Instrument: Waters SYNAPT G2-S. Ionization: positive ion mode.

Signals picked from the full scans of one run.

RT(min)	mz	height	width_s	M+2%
4.12	330.889	2.8e2	13	-
4.12	255.878	2.7e2	11	-
4.12	392.852	2.6e2	11	-
4.14	280.900	1.1e3	7	-
4.14	333.867	4.7e2	8	-
4.14	112.973	4.7e2	68	-
4.14	290.894	4.7e2	6	-
4.14	291.892	3.9e2	14	-
4.14	179.133	3.4e2	10	-
4.15	154.968	5.9e2	71	-
4.15	186.931	5.6e2	21	-
4.15	172.065	5.4e2	29	-
4.15	257.899	5.4e2	8	-
4.15	226.912	5.2e2	12	-
4.15	259.895	4.8e2	12	-
4.15	208.924	3.6e2	40	-
4.15	333.874	3.1e2	10	-
4.15	162.940	2.9e2	8	-
4.17	302.229	4.2e3	5	-
4.17	318.829	5.6e2	58	-
4.17	195.130	4.7e2	25	-
4.17	202.118	4.7e2	7	-
4.17	210.918	4.6e2	8	-
4.17	168.923	3.9e2	11	-
4.17	262.158	3.8e2	7	-
4.17	213.935	3.3e2	10	-
4.17	222.929	3.3e2	13	-
4.17	176.921	3.1e2	5	-
4.19	290.882	5.2e2	7	-
4.19	329.886	5.0e2	27	-
4.19	281.276	4.2e2	12	-
4.19	237.956	3.3e2	7	-
4.19	186.962	2.7e2	6	-
4.20	270.916	9.4e2	13	-
4.20	290.887	6.8e2	19	-
4.20	173.083	6.6e2	34	-
4.20	131.081	5.5e2	14	-
4.20	220.950	5.1e2	25	-
4.20	302.853	5.0e2	50	-
4.20	297.275	4.1e2	30	-
4.20	189.944	3.8e2	24	-
4.20	282.883	3.6e2	12	-
4.20	176.937	3.2e2	19	-
4.20	253.859	3.0e2	12	-
4.20	215.915	2.5e2	7	-
4.22	277.243	5.5e2	52	-
4.22	256.915	5.5e2	16	-
4.22	159.970	5.0e2	21	-
4.22	145.954	3.8e2	7	-
4.22	116.923	3.4e2	8	-
4.22	313.884	2.9e2	9	-
4.22	335.898	2.6e2	8	-
4.24	261.154	2.8e3	25	-
4.24	298.880	3.7e2	10	-
4.24	140.922	3.1e2	12	-
4.24	281.876	2.6e2	16	-
4.26	184.176	1.3e3	7	-
4.26	102.084	1.1e3	5	-
4.26	242.906	5.8e2	5	-
4.26	392.875	5.4e2	19	-
4.26	196.925	5.0e2	10	-
4.26	319.899	4.4e2	40	-
4.26	256.877	4.3e2	10	-
4.26	336.871	4.2e2	21	-
4.26	209.957	4.1e2	10	-
4.26	370.863	2.6e2	6	-
4.27	154.992	7.2e2	21	-
4.27	272.102	5.8e2	40	-
4.27	138.987	4.4e2	24	-
4.27	302.886	3.8e2	13	-
4.27	257.876	3.8e2	19	-
4.29	142.962	1.2e3	6	-
4.29	263.890	8.9e2	7	-
4.29	177.963	7.3e2	48	-
4.29	101.957	7.3e2	19	-
4.29	396.850	4.2e2	12	-
4.29	298.865	3.2e2	8	-
4.31	236.865	7.5e2	45	-
4.31	196.921	7.2e2	28	-
4.31	114.965	6.6e2	8	-
4.31	448.226	5.0e2	22	-
4.31	214.904	4.4e2	16	-
4.31	221.911	4.3e2	32	-
4.31	253.109	3.3e2	9	-
4.31	224.926	3.3e2	21	-
4.31	178.138	3.2e2	8	-
4.34	182.992	4.9e2	29	-
4.34	339.875	4.6e2	32	-
4.34	414.902	3.7e2	14	-
4.35	216.137	1.7e3	25	-
4.35	257.184	1.5e3	7	-
4.35	370.868	5.2e2	35	-
4.35	151.148	4.3e2	8	-
4.35	110.970	4.0e2	44	-
4.35	276.935	4.0e2	33	-
4.35	193.915	3.6e2	15	-
4.35	270.925	3.5e2	10	-
4.37	179.132	3.7e2	7	-
4.37	285.878	3.2e2	18	-
4.39	158.098	6.6e2	13	-
